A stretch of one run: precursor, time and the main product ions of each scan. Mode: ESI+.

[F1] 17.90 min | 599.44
peaks <- data.frame(Mz = c(133.0860, 149.0597, 167.0704, 169.1010, 173.0598, 175.0756, 177.1131, 179.1066, 197.1174, 227.2005, 239.1277, 255.2316, 285.1120, 580.4422),
  i = c(100, 14, 26, 16, 70, 33, 22, 16, 14, 42, 18, 42, 16, 16))

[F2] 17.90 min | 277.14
peaks <- data.frame(Mz = c(81.0009, 109.0320, 123.0476, 149.0234, 151.0785, 177.0050, 193.1257, 249.1878, 277.1412),
  i = c(18, 22, 3, 100, 4, 6, 3, 4, 6))

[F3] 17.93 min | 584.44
peaks <- data.frame(Mz = c(133.0861, 149.0597, 167.0704, 171.1382, 173.0598, 175.0755, 177.1124, 179.1068, 197.1174, 199.1694, 227.2005, 228.2040, 239.1277, 241.1425),
  i = c(26, 4, 8, 8, 18, 8, 6, 5, 6, 5, 100, 15, 5, 5))

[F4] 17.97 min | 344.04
peaks <- data.frame(Mz = c(89.0603, 98.9847, 133.0860, 174.9922, 176.9891, 251.0000, 252.9970),
  i = c(11, 100, 9, 39, 8, 5, 3))

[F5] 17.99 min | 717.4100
peaks <- data.frame(Mz = c(167.0706, 173.0599, 175.0756, 177.1122, 179.1066, 227.2006, 239.1273, 241.1423, 259.1695, 277.1801, 295.1913, 323.1868, 367.2116, 368.2152),
  i = c(17, 49, 24, 17, 16, 100, 23, 26, 30, 64, 21, 23, 94, 22))

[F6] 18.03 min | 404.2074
peaks <- data.frame(Mz = c(69.0343, 83.0498, 85.0291, 89.0603, 93.0705, 105.0703, 106.0736, 111.0444, 119.0495, 121.0651, 122.0685, 129.0549, 147.0654),
  i = c(16, 5, 4, 4, 7, 100, 8, 6, 9, 54, 5, 8, 5))

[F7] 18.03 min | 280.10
peaks <- data.frame(Mz = c(118.9429, 136.9533, 149.0234, 150.0267, 160.9896, 177.0051, 179.0002, 180.0025, 197.0107),
  i = c(16, 14, 64, 6, 42, 4, 100, 7, 4))

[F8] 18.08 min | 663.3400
peaks <- data.frame(Mz = c(149.0598, 165.0911, 167.0703, 173.0598, 174.0631, 175.0760, 177.1125, 209.1173, 217.0860, 239.1277, 247.1117, 248.1153, 265.1219, 337.1429),
  i = c(6, 19, 4, 100, 13, 7, 4, 4, 7, 3, 20, 4, 5, 7))

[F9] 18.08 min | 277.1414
peaks <- data.frame(Mz = c(57.0707, 81.0009, 109.0319, 116.9475, 123.0475, 149.0233, 151.0784, 158.9942, 177.0049, 277.1408),
  i = c(19, 20, 23, 3, 3, 100, 3, 4, 8, 7))

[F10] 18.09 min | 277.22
peaks <- data.frame(Mz = c(81.0009, 109.0319, 113.0600, 123.0475, 149.0233, 151.0784, 158.9942, 177.0050, 193.1253, 249.1878),
  i = c(17, 20, 4, 3, 100, 4, 5, 10, 3, 5))

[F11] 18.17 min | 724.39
peaks <- data.frame(Mz = c(167.0706, 169.1014, 173.0599, 174.0632, 175.0758, 177.1131, 179.1067, 217.0860, 239.1277, 241.1416, 247.1118, 265.1220, 293.1153, 337.1428),
  i = c(8, 5, 100, 12, 8, 7, 5, 7, 6, 5, 11, 9, 7, 11))

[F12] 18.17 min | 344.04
peaks <- data.frame(Mz = c(89.0603, 98.9847, 133.0860, 174.9922, 176.9891, 251.0000, 252.9971),
  i = c(14, 100, 10, 39, 8, 5, 3))

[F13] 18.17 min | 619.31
peaks <- data.frame(Mz = c(133.0861, 149.0598, 165.0910, 167.0706, 173.0598, 174.0631, 175.0760, 177.1126, 197.1173, 217.0860, 247.1116, 248.1154, 265.1219, 337.1432),
  i = c(17, 5, 14, 4, 100, 13, 6, 4, 3, 6, 19, 4, 7, 6))

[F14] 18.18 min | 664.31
peaks <- data.frame(Mz = c(149.0598, 165.0911, 167.0703, 173.0598, 174.0631, 175.0762, 177.1126, 179.1064, 217.0858, 239.1275, 247.1117, 248.1152, 265.1220, 337.1430),
  i = c(5, 18, 5, 100, 14, 8, 4, 4, 7, 4, 18, 4, 6, 7))

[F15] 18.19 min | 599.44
peaks <- data.frame(Mz = c(133.0861, 149.0598, 151.0754, 167.0703, 169.1010, 173.0598, 175.0755, 177.1128, 179.1066, 227.2005, 239.1274, 255.2317, 285.1110, 597.2673),
  i = c(100, 18, 20, 26, 19, 56, 68, 23, 19, 35, 17, 47, 25, 30))

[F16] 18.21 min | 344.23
peaks <- data.frame(Mz = c(89.0603, 98.9846, 133.0860, 174.9922, 176.9890, 251.0000, 252.9968),
  i = c(11, 100, 9, 39, 8, 6, 3))

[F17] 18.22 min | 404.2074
peaks <- data.frame(Mz = c(69.0343, 83.0498, 85.0291, 89.0603, 93.0704, 105.0703, 106.0736, 111.0444, 119.0495, 121.0651, 122.0684, 129.0549, 147.0652),
  i = c(16, 5, 4, 3, 7, 100, 9, 6, 10, 53, 5, 9, 5))

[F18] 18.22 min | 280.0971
peaks <- data.frame(Mz = c(57.0707, 72.9378, 90.9482, 118.9429, 136.9532, 149.0233, 150.0266, 160.9895, 177.0049, 179.0001, 180.0025, 197.0108),
  i = c(13, 3, 7, 48, 41, 77, 8, 45, 4, 100, 7, 3))

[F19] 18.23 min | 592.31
peaks <- data.frame(Mz = c(133.0861, 167.0556, 173.0598, 174.0631, 239.0945, 247.1117, 265.1219, 285.0095, 286.0098, 299.0615, 337.1424, 355.0697, 356.0703, 418.9948),
  i = c(20, 10, 100, 14, 27, 12, 10, 81, 14, 30, 9, 44, 13, 12))

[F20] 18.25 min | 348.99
peaks <- data.frame(Mz = c(57.0707, 89.0603, 98.9847, 100.9889, 113.0601, 116.9949, 139.0155, 174.9922, 176.9892, 185.0634, 249.0781, 294.9054, 308.8996),
  i = c(3, 5, 100, 3, 13, 3, 6, 5, 10, 4, 3, 4, 3))

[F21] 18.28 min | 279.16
peaks <- data.frame(Mz = c(81.0009, 109.0319, 118.9429, 136.9532, 149.0234, 150.0267, 160.9895, 177.0050, 179.0001, 180.0025, 197.0107),
  i = c(8, 9, 17, 13, 60, 6, 45, 5, 100, 6, 3))

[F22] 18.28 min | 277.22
peaks <- data.frame(Mz = c(81.0009, 109.0320, 123.0476, 149.0234, 151.0784, 158.9944, 177.0050, 193.1254, 249.1880),
  i = c(17, 20, 4, 100, 3, 3, 9, 3, 4))

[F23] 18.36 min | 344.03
peaks <- data.frame(Mz = c(89.0603, 98.9847, 133.0861, 174.9922, 176.9891, 251.0001, 252.9970),
  i = c(14, 100, 11, 39, 8, 5, 3))

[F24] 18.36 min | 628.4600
peaks <- data.frame(Mz = c(133.0861, 167.0705, 169.1010, 171.1380, 173.0598, 175.0756, 177.1125, 179.1067, 197.1176, 227.2006, 228.2039, 239.1277, 241.1427, 367.2121),
  i = c(27, 8, 6, 6, 18, 10, 7, 6, 6, 100, 16, 6, 7, 5))

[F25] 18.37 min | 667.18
peaks <- data.frame(Mz = c(167.0556, 173.0598, 175.0755, 209.1329, 225.0429, 239.0953, 239.1277, 255.1379, 285.0095, 299.0616, 301.1446, 359.0284, 360.0285, 361.0262),
  i = c(21, 30, 25, 24, 18, 14, 16, 47, 21, 15, 11, 100, 31, 14))

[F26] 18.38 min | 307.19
peaks <- data.frame(Mz = c(71.0863, 98.9847, 149.0233, 150.0266, 177.0546, 207.0314),
  i = c(6, 6, 100, 10, 17, 4))

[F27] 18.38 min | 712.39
peaks <- data.frame(Mz = c(105.0339, 113.0601, 114.0634, 133.0861, 151.1117, 169.1012, 173.0598, 175.0755, 179.1066, 197.1174, 219.1015, 239.1267, 241.1431, 255.1379),
  i = c(33, 100, 7, 20, 5, 5, 12, 30, 5, 8, 13, 7, 10, 13))

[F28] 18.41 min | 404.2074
peaks <- data.frame(Mz = c(69.0343, 83.0498, 85.0290, 89.0603, 93.0705, 105.0703, 106.0736, 111.0444, 119.0495, 121.0651, 122.0684, 129.0548, 147.0651),
  i = c(16, 5, 4, 3, 7, 100, 9, 6, 10, 52, 5, 8, 5))

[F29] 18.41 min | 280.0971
peaks <- data.frame(Mz = c(57.0707, 72.9378, 90.9483, 118.9429, 136.9532, 149.0234, 150.0267, 160.9895, 177.0050, 179.0001, 180.0027, 197.0108),
  i = c(13, 3, 7, 48, 40, 81, 7, 45, 4, 100, 7, 3))

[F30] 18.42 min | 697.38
peaks <- data.frame(Mz = c(105.0340, 113.0601, 114.0634, 133.0861, 151.1118, 173.0598, 175.0755, 179.1066, 197.1175, 219.1015, 227.2005, 239.1266, 241.1432, 255.1381),
  i = c(35, 100, 7, 21, 5, 12, 22, 7, 9, 13, 10, 4, 15, 6))

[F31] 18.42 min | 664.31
peaks <- data.frame(Mz = c(149.0597, 151.1118, 165.0911, 167.0703, 169.1009, 173.0599, 175.0757, 177.1128, 179.1066, 197.1174, 209.1171, 217.0862, 239.1275, 241.1425),
  i = c(17, 16, 88, 29, 21, 100, 42, 25, 18, 20, 19, 16, 26, 19))

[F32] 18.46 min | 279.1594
peaks <- data.frame(Mz = c(57.0708, 81.0009, 90.9483, 109.0320, 118.9429, 136.9533, 149.0234, 150.0267, 160.9895, 177.0049, 179.0001, 180.0025, 197.0107),
  i = c(17, 15, 6, 16, 37, 36, 100, 9, 39, 4, 88, 5, 3))

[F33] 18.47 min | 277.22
peaks <- data.frame(Mz = c(81.0008, 109.0319, 123.0475, 149.0233, 151.0784, 158.9942, 177.0050, 193.1254, 249.1879),
  i = c(17, 21, 3, 100, 4, 4, 10, 4, 5))

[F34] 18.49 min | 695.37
peaks <- data.frame(Mz = c(151.1118, 173.0598, 175.0755, 179.1066, 197.1175, 219.1015, 227.1431, 237.1275, 239.1278, 241.1433, 255.1379, 256.1412, 301.1435, 345.1696),
  i = c(16, 48, 45, 19, 26, 40, 15, 17, 15, 52, 100, 20, 25, 25))

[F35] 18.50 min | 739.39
peaks <- data.frame(Mz = c(169.1010, 173.0598, 175.0756, 177.1123, 211.1485, 227.1433, 237.1277, 239.1257, 241.1430, 255.1379, 273.1493, 299.0614, 301.1434, 345.1695),
  i = c(34, 100, 40, 25, 26, 29, 26, 27, 36, 84, 26, 49, 55, 64))

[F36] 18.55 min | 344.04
peaks <- data.frame(Mz = c(89.0603, 98.9847, 133.0861, 174.9922, 176.9891, 251.0000),
  i = c(15, 100, 11, 39, 8, 5))

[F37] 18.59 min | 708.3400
peaks <- data.frame(Mz = c(149.0599, 153.0909, 165.0911, 167.0705, 169.1009, 173.0598, 175.0757, 177.1127, 179.1066, 195.0805, 197.1172, 209.1163, 239.1274, 241.1427),
  i = c(18, 19, 97, 34, 25, 100, 37, 30, 24, 20, 22, 21, 31, 21))

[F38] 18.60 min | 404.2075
peaks <- data.frame(Mz = c(69.0343, 83.0497, 85.0291, 89.0603, 93.0704, 105.0703, 106.0736, 111.0444, 119.0495, 121.0651, 122.0684, 129.0548, 147.0652),
  i = c(16, 5, 4, 3, 7, 100, 10, 6, 10, 54, 5, 8, 5))

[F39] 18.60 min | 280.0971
peaks <- data.frame(Mz = c(57.0707, 90.9482, 118.9429, 119.0494, 136.9532, 149.0234, 150.0267, 160.9895, 177.0050, 179.0001, 180.0025, 197.0107),
  i = c(12, 7, 47, 4, 42, 74, 7, 45, 4, 100, 7, 3))

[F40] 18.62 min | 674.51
peaks <- data.frame(Mz = c(149.0598, 167.0704, 169.1011, 173.0598, 175.0755, 177.1124, 179.1064, 197.1174, 217.0859, 227.2005, 228.2039, 239.1276, 241.1421, 285.1110),
  i = c(9, 13, 11, 37, 20, 12, 9, 11, 8, 100, 18, 13, 12, 8))

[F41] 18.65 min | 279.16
peaks <- data.frame(Mz = c(81.0009, 109.0319, 118.9428, 136.9532, 149.0233, 150.0266, 160.9895, 177.0048, 179.0001, 180.0024, 197.0106),
  i = c(9, 10, 16, 13, 74, 7, 45, 5, 100, 6, 4))

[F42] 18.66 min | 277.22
peaks <- data.frame(Mz = c(81.0009, 109.0319, 123.0476, 149.0234, 151.0785, 158.9942, 177.0050, 193.1255, 249.1879),
  i = c(18, 20, 3, 100, 4, 4, 9, 3, 4))

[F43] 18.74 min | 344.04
peaks <- data.frame(Mz = c(89.0603, 98.9847, 133.0861, 174.9922, 176.9892, 251.0001),
  i = c(16, 100, 12, 40, 8, 5))

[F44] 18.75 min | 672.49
peaks <- data.frame(Mz = c(149.0598, 151.1118, 167.0705, 169.1015, 173.0599, 175.0756, 177.1125, 179.1066, 197.1176, 219.1014, 227.2006, 228.2041, 239.1279, 241.1431),
  i = c(7, 7, 9, 7, 28, 24, 8, 11, 14, 10, 100, 16, 8, 16))

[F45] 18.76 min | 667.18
peaks <- data.frame(Mz = c(167.0557, 169.1010, 173.0598, 175.0755, 225.0428, 237.1278, 239.0952, 255.1379, 285.0095, 301.1436, 345.1695, 359.0282, 360.0286, 361.0262),
  i = c(18, 14, 39, 19, 17, 13, 13, 100, 19, 51, 30, 95, 31, 16))

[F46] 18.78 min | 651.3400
peaks <- data.frame(Mz = c(135.0806, 151.1117, 169.1009, 173.0598, 175.0756, 197.1173, 219.1011, 237.1277, 239.1274, 241.1431, 255.1379, 256.1412, 301.1439, 345.1696),
  i = c(18, 16, 17, 58, 31, 19, 17, 18, 17, 23, 100, 23, 23, 18))

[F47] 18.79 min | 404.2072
peaks <- data.frame(Mz = c(69.0342, 83.0497, 85.0290, 93.0704, 105.0703, 106.0735, 111.0444, 119.0494, 121.0650, 122.0684, 129.0548, 147.0652),
  i = c(16, 5, 4, 6, 100, 9, 6, 9, 53, 5, 9, 5))

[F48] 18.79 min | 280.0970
peaks <- data.frame(Mz = c(57.0707, 72.9378, 90.9482, 118.9429, 136.9532, 149.0233, 150.0267, 160.9895, 177.0049, 179.0001, 180.0026, 197.0107),
  i = c(15, 3, 7, 48, 39, 89, 9, 46, 4, 100, 7, 3))

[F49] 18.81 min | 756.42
peaks <- data.frame(Mz = c(105.0339, 113.0600, 114.0633, 133.0860, 167.0703, 169.1011, 173.0597, 175.0756, 211.1480, 237.1274, 255.1378, 299.0618, 301.1436, 345.1696),
  i = c(24, 100, 7, 18, 4, 6, 22, 6, 7, 3, 8, 4, 6, 5))

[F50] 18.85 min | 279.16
peaks <- data.frame(Mz = c(81.0009, 109.0319, 118.9428, 136.9532, 149.0233, 150.0267, 160.9895, 177.0051, 179.0001, 180.0027, 197.0106),
  i = c(8, 10, 16, 13, 66, 6, 43, 5, 100, 6, 4))

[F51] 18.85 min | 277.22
peaks <- data.frame(Mz = c(81.0009, 109.0320, 123.0476, 149.0234, 151.0784, 158.9942, 177.0049, 193.1254, 249.1880),
  i = c(17, 20, 3, 100, 3, 5, 10, 3, 4))

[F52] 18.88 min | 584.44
peaks <- data.frame(Mz = c(133.0861, 167.0704, 169.1012, 171.1381, 173.0599, 175.0756, 177.1126, 197.1175, 199.1694, 227.2006, 228.2040, 239.1277, 241.1427),
  i = c(17, 5, 4, 8, 11, 5, 4, 4, 5, 100, 16, 3, 4))

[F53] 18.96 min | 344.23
peaks <- data.frame(Mz = c(89.0603, 98.9846, 133.0860, 174.9922, 176.9891, 250.9999),
  i = c(18, 100, 13, 39, 8, 5))

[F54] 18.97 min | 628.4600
peaks <- data.frame(Mz = c(133.0861, 167.0705, 169.1011, 171.1383, 173.0598, 175.0756, 177.1124, 179.1066, 197.1175, 219.1012, 227.2006, 228.2039, 239.1278, 241.1429),
  i = c(22, 8, 7, 8, 20, 13, 5, 6, 8, 5, 100, 16, 6, 8))

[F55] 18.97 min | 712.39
peaks <- data.frame(Mz = c(105.0340, 113.0601, 114.0633, 133.0861, 151.1118, 167.0703, 169.1011, 173.0598, 175.0756, 177.1123, 179.1066, 211.1482, 255.1381, 301.1439),
  i = c(24, 100, 6, 19, 3, 4, 5, 16, 6, 3, 3, 5, 6, 4))

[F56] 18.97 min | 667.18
peaks <- data.frame(Mz = c(151.1118, 167.0556, 169.1012, 173.0598, 175.0756, 225.0429, 255.1380, 273.1494, 285.0095, 301.1434, 345.1697, 359.0284, 360.0287, 361.0262),
  i = c(16, 22, 21, 50, 17, 18, 38, 18, 19, 67, 33, 100, 33, 17))

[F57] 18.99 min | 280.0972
peaks <- data.frame(Mz = c(57.0707, 72.9378, 90.9482, 116.0167, 118.9428, 136.9532, 149.0233, 150.0266, 160.9895, 161.9921, 177.0050, 179.0001, 180.0026, 197.0108),
  i = c(10, 3, 7, 4, 50, 41, 65, 7, 46, 3, 4, 100, 7, 3))

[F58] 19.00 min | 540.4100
peaks <- data.frame(Mz = c(113.0601, 133.0860, 167.0554, 167.0701, 171.1380, 173.0597, 175.0757, 199.1693, 227.2005, 228.2038, 299.0615, 300.0617, 301.0590),
  i = c(40, 12, 4, 4, 13, 8, 4, 8, 100, 17, 8, 6, 11))

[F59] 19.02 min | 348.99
peaks <- data.frame(Mz = c(57.0707, 89.0604, 98.9847, 113.0600, 139.0155, 174.9920, 176.9891, 185.0631, 227.2006, 249.0786, 308.8997),
  i = c(3, 5, 100, 13, 5, 5, 9, 5, 3, 3, 4))

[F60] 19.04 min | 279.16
peaks <- data.frame(Mz = c(81.0008, 109.0318, 116.0167, 118.9427, 136.9532, 149.0233, 150.0266, 160.9894, 177.0050, 179.0000, 180.0025, 197.0107),
  i = c(7, 8, 4, 16, 13, 57, 6, 44, 5, 100, 6, 3))

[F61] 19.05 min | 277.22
peaks <- data.frame(Mz = c(81.0008, 109.0319, 123.0475, 149.0233, 151.0784, 158.9941, 177.0048, 193.1255, 249.1878),
  i = c(16, 20, 3, 100, 4, 6, 12, 3, 4))

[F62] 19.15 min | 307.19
peaks <- data.frame(Mz = c(71.0863, 98.9846, 149.0233, 150.0266, 177.0546, 207.0313),
  i = c(6, 4, 100, 10, 18, 5))

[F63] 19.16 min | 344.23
peaks <- data.frame(Mz = c(89.0603, 98.9846, 133.0860, 174.9922, 176.9891, 251.0000, 311.1962),
  i = c(14, 100, 11, 39, 8, 5, 6))

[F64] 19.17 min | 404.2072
peaks <- data.frame(Mz = c(69.0343, 83.0498, 85.0290, 93.0704, 105.0703, 106.0736, 111.0444, 113.0601, 119.0494, 121.0651, 122.0684, 129.0549, 147.0652),
  i = c(15, 4, 4, 8, 100, 9, 6, 7, 10, 52, 5, 8, 5))

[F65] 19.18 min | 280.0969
peaks <- data.frame(Mz = c(57.0707, 90.9482, 118.9429, 119.0496, 136.9533, 149.0234, 150.0267, 160.9895, 177.0051, 179.0001, 180.0025, 197.0108),
  i = c(17, 6, 43, 3, 37, 100, 10, 39, 3, 94, 7, 4))

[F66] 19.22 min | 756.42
peaks <- data.frame(Mz = c(167.0703, 169.1012, 173.0598, 175.0756, 177.1127, 179.1068, 211.1482, 217.0856, 237.1278, 255.1378, 273.1488, 299.0615, 301.1437, 345.1696),
  i = c(26, 45, 84, 30, 25, 22, 67, 25, 28, 100, 36, 31, 54, 44))

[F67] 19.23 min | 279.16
peaks <- data.frame(Mz = c(81.0009, 109.0320, 118.9429, 136.9533, 149.0234, 150.0267, 160.9896, 177.0052, 179.0002, 180.0027, 197.0108),
  i = c(7, 9, 16, 13, 62, 6, 44, 5, 100, 7, 3))

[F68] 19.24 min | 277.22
peaks <- data.frame(Mz = c(81.0009, 109.0320, 149.0234, 151.0785, 158.9943, 177.0049, 193.1255, 249.1880),
  i = c(16, 20, 100, 4, 4, 9, 3, 5))

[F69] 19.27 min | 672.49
peaks <- data.frame(Mz = c(167.0705, 169.1012, 173.0599, 175.0757, 177.1126, 179.1068, 189.0911, 197.1175, 217.0860, 227.2006, 228.2040, 239.1278, 241.1437, 285.1118),
  i = c(7, 6, 22, 10, 6, 5, 5, 5, 15, 100, 16, 7, 6, 5))

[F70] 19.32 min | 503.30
peaks <- data.frame(Mz = c(105.0339, 113.0601, 114.0636, 121.0651, 125.0000, 133.0860, 167.0704, 169.0261, 173.0596, 175.0754, 177.1124, 299.0608, 418.9954, 501.3399),
  i = c(22, 100, 8, 4, 27, 44, 4, 13, 12, 6, 8, 6, 8, 14))

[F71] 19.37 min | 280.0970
peaks <- data.frame(Mz = c(57.0708, 90.9483, 118.9429, 136.9533, 149.0234, 150.0267, 160.9896, 161.9921, 177.0050, 179.0002, 180.0028, 197.0110, 230.8681),
  i = c(15, 7, 50, 40, 85, 9, 46, 3, 3, 100, 7, 3, 3))

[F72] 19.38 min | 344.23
peaks <- data.frame(Mz = c(89.0603, 98.9846, 133.0860, 174.9922, 176.9891, 250.9999, 252.9969),
  i = c(15, 100, 11, 39, 8, 5, 3))

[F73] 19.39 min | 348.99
peaks <- data.frame(Mz = c(57.0708, 69.0706, 89.0603, 98.9847, 113.0601, 139.0156, 141.0911, 174.9922, 176.9892, 185.0630, 227.2008, 249.0780, 308.8999),
  i = c(3, 3, 5, 100, 13, 6, 5, 5, 9, 7, 4, 4, 4))

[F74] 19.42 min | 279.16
peaks <- data.frame(Mz = c(81.0009, 109.0319, 118.9428, 136.9532, 149.0234, 150.0266, 160.9895, 177.0051, 179.0001, 180.0025, 197.0107),
  i = c(9, 10, 15, 14, 74, 7, 42, 5, 100, 6, 4))

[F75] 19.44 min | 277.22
peaks <- data.frame(Mz = c(81.0009, 109.0320, 123.0475, 149.0234, 151.0785, 158.9942, 177.0051, 193.1255, 219.0478, 249.1880),
  i = c(17, 19, 3, 100, 3, 5, 10, 3, 3, 5))

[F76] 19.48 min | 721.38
peaks <- data.frame(Mz = c(105.0339, 113.0601, 114.0633, 133.0861, 155.0854, 167.0703, 169.1012, 173.0598, 175.0757, 211.1481, 212.1516, 221.1328, 285.1117),
  i = c(19, 100, 6, 15, 3, 3, 14, 11, 5, 16, 3, 4, 4))

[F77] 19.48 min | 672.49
peaks <- data.frame(Mz = c(167.0704, 169.1015, 171.1382, 173.0599, 175.0756, 177.1125, 179.1067, 197.1174, 217.0860, 219.1014, 227.2006, 228.2040, 239.1277, 241.1424),
  i = c(8, 6, 6, 26, 14, 7, 6, 5, 7, 6, 100, 16, 8, 5))

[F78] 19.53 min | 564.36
peaks <- data.frame(Mz = c(125.0001, 133.0861, 167.0706, 169.0261, 169.1009, 173.0598, 175.0755, 177.1125, 197.1169, 239.1271, 255.1378, 285.1110, 425.8271, 481.8151),
  i = c(29, 100, 15, 22, 14, 34, 27, 22, 11, 11, 12, 10, 17, 10))

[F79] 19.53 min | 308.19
peaks <- data.frame(Mz = c(71.0862, 98.9846, 149.0233, 150.0266, 177.0546),
  i = c(6, 3, 100, 10, 16))

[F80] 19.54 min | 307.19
peaks <- data.frame(Mz = c(71.0863, 98.9846, 149.0233, 150.0266, 177.0546),
  i = c(6, 4, 100, 10, 18))

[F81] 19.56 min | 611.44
peaks <- data.frame(Mz = c(133.0860, 167.0553, 173.0598, 217.0859, 227.2004, 228.2039, 239.0948, 285.0093, 286.0097, 299.0616, 355.0696, 356.0703, 357.0680, 418.9949),
  i = c(32, 12, 22, 12, 100, 16, 30, 51, 14, 32, 56, 22, 13, 13))

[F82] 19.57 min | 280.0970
peaks <- data.frame(Mz = c(57.0707, 72.9379, 90.9483, 118.9429, 136.9533, 149.0234, 150.0267, 160.9896, 177.0050, 179.0002, 180.0025, 197.0108),
  i = c(16, 3, 7, 46, 43, 98, 10, 44, 4, 100, 7, 3))

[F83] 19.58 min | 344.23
peaks <- data.frame(Mz = c(89.0603, 98.9847, 133.0861, 174.9922, 176.9891, 251.0000, 252.9970),
  i = c(13, 100, 10, 38, 8, 5, 3))

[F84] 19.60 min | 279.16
peaks <- data.frame(Mz = c(81.0009, 109.0319, 118.9429, 136.9532, 149.0234, 150.0267, 160.9895, 177.0050, 179.0001, 180.0026, 197.0108),
  i = c(7, 9, 15, 13, 60, 6, 43, 5, 100, 6, 3))

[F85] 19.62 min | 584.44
peaks <- data.frame(Mz = c(133.0861, 167.0705, 171.1380, 173.0598, 175.0756, 199.1693, 217.0859, 227.2006, 228.2039),
  i = c(11, 3, 7, 7, 3, 5, 3, 100, 16))

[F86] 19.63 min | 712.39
peaks <- data.frame(Mz = c(105.0339, 113.0601, 114.0634, 133.0860, 167.0702, 169.1011, 173.0598, 175.0756, 179.1066, 211.1481, 239.1276, 255.1379),
  i = c(24, 100, 7, 17, 4, 9, 12, 6, 3, 15, 3, 7))

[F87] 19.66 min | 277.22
peaks <- data.frame(Mz = c(81.0009, 109.0320, 123.0476, 149.0234, 151.0784, 158.9942, 177.0051, 193.1255, 249.1880),
  i = c(17, 19, 3, 100, 4, 5, 11, 3, 4))

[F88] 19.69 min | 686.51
peaks <- data.frame(Mz = c(173.0598, 175.0755, 239.1275, 359.0283, 360.0286, 430.3527, 448.3634, 492.3894, 536.4157, 580.4420, 624.4683, 668.4946, 669.4972, 686.5051),
  i = c(47, 21, 19, 46, 22, 18, 29, 33, 24, 20, 24, 65, 28, 100))

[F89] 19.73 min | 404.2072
peaks <- data.frame(Mz = c(69.0343, 83.0499, 85.0290, 93.0705, 105.0704, 106.0737, 111.0445, 119.0495, 121.0651, 122.0684, 129.0548, 147.0653),
  i = c(17, 5, 4, 7, 100, 9, 6, 12, 54, 5, 8, 5))

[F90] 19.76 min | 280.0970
peaks <- data.frame(Mz = c(57.0707, 90.9483, 118.9429, 136.9533, 149.0234, 150.0267, 160.9895, 161.9922, 177.0049, 179.0002, 180.0026, 197.0107),
  i = c(12, 7, 49, 40, 70, 7, 47, 3, 4, 100, 7, 3))

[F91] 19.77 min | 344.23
peaks <- data.frame(Mz = c(89.0603, 98.9846, 133.0860, 174.9922, 176.9890, 251.0000),
  i = c(18, 100, 13, 38, 8, 5))

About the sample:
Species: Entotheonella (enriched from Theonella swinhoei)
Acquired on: Q Exactive
Dataset: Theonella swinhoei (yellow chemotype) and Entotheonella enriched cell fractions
